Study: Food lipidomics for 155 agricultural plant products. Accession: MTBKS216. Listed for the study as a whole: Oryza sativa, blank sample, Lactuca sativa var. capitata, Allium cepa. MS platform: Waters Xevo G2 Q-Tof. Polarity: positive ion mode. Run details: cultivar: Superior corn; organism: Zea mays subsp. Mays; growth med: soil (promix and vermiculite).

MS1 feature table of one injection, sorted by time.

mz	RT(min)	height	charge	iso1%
677.3739	1.31	1.3e3	-	-
659.3502	1.31	9.1e2	-	-
134.1185	1.33	6.8e2	-	-
251.1961	1.35	1.0e3	-	-
226.1885	1.35	4.8e2	-	-
826.4857	1.37	5.2e2	1	72
515.3149	1.37	5.1e2	-	-
190.9584	1.37	1.9e3	-	-
282.1622	1.37	5.6e2	-	-
273.1861	1.37	4.7e2	-	-
601.4130	1.38	9.9e2	-	-
195.1268	1.39	5.9e2	-	-
599.4044	1.41	9.2e2	-	-
315.1914	1.43	1.9e3	-	-
228.1970	1.43	1.5e3	1	23
181.1193	1.43	6.8e2	-	-
309.2250	1.43	5.6e2	-	-
331.1635	1.44	9.2e2	-	-
600.4197	1.44	6.7e2	-	-
329.1867	1.44	1.5e3	-	-
171.1468	1.44	1.0e3	-	-
244.1942	1.44	6.6e2	-	-
247.2251	1.45	2.0e3	-	-
179.0618	1.45	5.3e2	-	-
317.2115	1.48	6.6e2	-	-
312.2564	1.49	1.2e3	-	-
504.3269	1.49	8.0e2	-	-
407.2757	1.49	5.0e2	-	-
754.4687	1.51	1.7e3	-	-
518.3334	1.51	4.8e2	-	-
465.2609	1.54	2.1e3	-	-
356.2809	1.54	1.9e3	-	-
1035.6414	1.54	1.3e3	-	-
584.4271	1.54	1.1e3	-	-
573.3685	1.57	2.0e3	-	-
258.1164	1.57	5.9e2	-	-
696.4180	1.61	1.1e3	-	-
298.2760	1.61	9.5e2	-	-
342.3043	1.61	5.4e2	-	-
554.2740	1.63	2.2e3	-	-
